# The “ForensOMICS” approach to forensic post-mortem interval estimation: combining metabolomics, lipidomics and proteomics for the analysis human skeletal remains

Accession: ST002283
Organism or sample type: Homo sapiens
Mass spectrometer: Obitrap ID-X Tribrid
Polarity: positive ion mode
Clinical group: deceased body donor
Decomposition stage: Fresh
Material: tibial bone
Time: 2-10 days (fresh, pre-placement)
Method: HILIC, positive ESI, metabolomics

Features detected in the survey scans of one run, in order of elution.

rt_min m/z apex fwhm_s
9.37 497.271 1.3e5 7
9.37 143.081 1.3e5 8
9.37 173.462 1.2e5 2
9.37 755.529 7.5e4 6
9.37 653.361 6.5e4 3
9.37 424.896 6.0e4 8
9.38 214.129 1.9e5 5
9.40 362.926 1.3e5 8
9.40 129.102 1.0e5 5
9.40 167.154 9.3e4 16
9.40 498.900 9.2e4 8
9.41 265.126 3.7e5 5
9.41 442.193 3.0e5 3
9.41 243.145 2.1e5 5
9.41 430.913 1.6e5 8
9.41 329.181 1.2e5 3
9.41 238.116 9.9e4 6
9.41 139.123 9.8e4 34
9.41 529.297 9.0e4 5
9.41 169.169 8.5e4 15
9.41 111.091 8.2e4 51
9.41 464.175 7.1e4 3
9.41 566.887 7.0e4 8
9.41 426.234 6.6e4 5
9.41 420.885 5.9e4 8
9.41 247.165 5.8e4 4
9.42 301.234 2.8e5 5
9.42 335.218 1.4e5 5
9.42 539.245 1.1e5 7
9.42 472.276 1.1e5 4
9.42 127.086 6.7e4 9
9.42 272.171 6.3e4 4
9.44 509.922 1.1e5 6
9.44 172.108 1.0e5 5
9.45 305.960 3.5e5 5
9.45 316.982 2.3e5 4
9.45 174.123 1.7e5 4
9.45 237.973 1.6e5 5
9.45 194.090 1.6e5 5
9.45 350.179 1.1e5 4
9.45 228.134 1.1e5 5
9.45 291.142 6.4e4 4
9.45 441.996 6.2e4 3
9.46 286.187 2.8e5 5
9.46 148.003 2.1e5 5
9.46 267.142 1.7e5 4
9.46 384.970 1.4e5 4
9.46 452.957 9.4e4 4
9.46 245.160 8.5e4 4
9.46 463.227 7.8e4 6
9.46 400.219 7.8e4 5
9.46 520.943 7.6e4 4
9.46 463.978 7.2e4 3
9.46 489.243 7.1e4 11
9.46 244.213 6.7e4 5
9.46 420.015 5.9e4 2
9.47 373.948 1.0e5 5
9.47 441.935 9.5e4 6
9.48 242.149 8.8e4 4
9.49 522.264 1.2e5 5
9.49 366.175 9.6e4 4
9.49 542.292 8.6e4 4
9.49 471.255 7.0e4 4
9.49 500.282 6.9e4 4
9.49 427.241 6.8e4 4
9.50 335.168 1.9e5 5
9.50 272.160 1.6e5 5
9.50 356.204 1.4e5 7
9.50 483.219 6.8e4 5
9.51 126.055 2.3e5 30
9.51 420.885 7.8e4 16
9.51 246.144 7.4e4 5
9.51 349.891 7.1e4 16
9.51 371.240 5.7e4 5
9.52 430.913 2.6e5 16
9.52 362.926 2.1e5 17
9.52 566.887 1.3e5 15
9.52 216.922 1.2e5 17
9.52 313.186 7.2e4 5
9.52 497.271 5.8e4 4
9.53 336.163 2.7e5 4
9.53 314.181 1.2e5 4
9.53 394.208 8.0e4 5
9.53 175.107 7.3e4 4
9.54 615.454 2.9e5 96
9.54 725.519 2.1e5 20
9.54 571.428 2.0e5 39
9.54 498.900 1.7e5 16
9.54 748.034 1.6e5 79
9.54 770.047 1.5e5 19
9.54 593.942 1.4e5 32
9.54 623.451 1.4e5 5
9.54 645.464 1.3e5 20
9.54 294.938 1.1e5 17
9.54 660.483 9.6e4 30
9.54 634.874 8.0e4 9
9.54 579.927 6.8e4 8
9.54 492.883 6.4e4 17
9.54 702.862 6.4e4 10
9.54 488.872 5.6e4 15
9.54 770.849 5.6e4 8
9.54 904.690 5.5e4 22
9.54 548.727 5.4e4 3
9.55 637.467 2.8e5 106
9.55 205.118 1.3e5 5
9.55 601.438 1.3e5 117
9.55 791.558 1.1e5 27
9.55 165.063 8.7e4 4
9.55 748.535 7.0e4 29
9.55 777.542 6.8e4 6
9.55 173.463 5.5e4 5
9.56 236.149 9.8e4 4
9.56 380.190 6.4e4 5
9.57 309.153 6.1e4 4
9.59 689.992 9.5e4 23
9.59 638.470 8.7e4 17
9.59 948.717 5.6e4 31
9.59 860.665 5.5e4 20
9.61 343.197 5.7e4 5
9.62 200.091 5.4e4 6
9.63 243.144 1.3e5 4
9.63 281.100 8.6e4 4
9.63 186.134 7.5e4 4
9.65 126.055 2.5e5 8
9.65 168.074 1.4e5 5
9.65 366.175 1.3e5 4
9.65 407.201 1.2e5 4
9.65 490.238 1.1e5 5
9.65 412.219 7.9e4 5
9.65 468.256 7.2e4 5
9.65 302.170 6.5e4 9
9.65 230.197 6.4e4 4
9.65 189.123 6.0e4 5
9.65 279.142 5.6e4 5
9.66 397.219 9.5e4 5
9.66 424.896 6.4e4 17
9.68 419.201 1.1e5 5
9.68 651.308 8.2e4 6
9.68 399.235 7.4e4 6
9.68 421.217 6.0e4 6
9.68 244.213 6.5e4 5
9.71 223.191 2.8e5 4
9.71 659.480 2.6e5 37
9.71 356.192 2.5e5 3
9.71 593.441 2.4e5 120
9.71 112.099 2.1e5 5
9.71 747.532 2.0e5 94
9.71 378.175 1.8e5 4
9.71 571.929 1.5e5 24
9.71 182.089 1.5e5 4
9.71 527.401 1.5e5 44
9.71 689.490 1.3e5 27
9.71 579.425 1.2e5 27
9.71 711.503 1.2e5 65
9.71 645.966 1.2e5 27
9.71 557.412 1.1e5 38
9.71 608.384 1.1e5 148
9.71 355.197 1.0e5 5
9.71 835.584 1.0e5 2
9.71 704.509 1.0e5 39
9.71 623.953 1.0e5 21
9.71 535.399 9.5e4 27
9.71 734.018 9.4e4 10
9.71 173.459 9.0e4 3
9.71 330.187 8.9e4 4
9.71 253.126 8.5e4 5
9.71 328.197 8.5e4 7
9.71 580.271 7.8e4 6
9.71 539.048 7.2e4 4
9.71 592.418 6.9e4 3
9.71 563.067 6.9e4 3
9.71 731.457 6.7e4 10
9.71 416.285 6.6e4 13
9.71 858.098 6.6e4 13
9.71 778.044 6.0e4 17
9.71 665.920 5.6e4 5
9.71 377.179 5.4e4 4
9.72 259.151 1.4e5 5
9.73 126.055 2.7e5 4
9.73 356.909 5.9e4 18
9.76 681.493 2.6e5 70
9.76 396.224 2.4e5 5
9.76 659.982 2.3e5 20
9.76 520.332 2.0e5 138
9.76 726.021 1.9e5 27
9.76 667.477 1.8e5 17
9.76 549.415 1.7e5 113
9.76 366.175 1.7e5 7
9.76 350.179 1.6e5 6
9.76 239.111 1.6e5 9
9.76 173.462 1.2e5 5
9.76 505.389 1.1e5 79
9.76 601.940 1.1e5 9
9.76 336.163 1.1e5 5
9.76 814.073 1.0e5 7
9.76 756.031 9.7e4 3
9.76 726.522 7.9e4 7
9.76 122.081 7.7e4 5
9.76 621.391 7.1e4 6
9.76 592.418 6.6e4 3
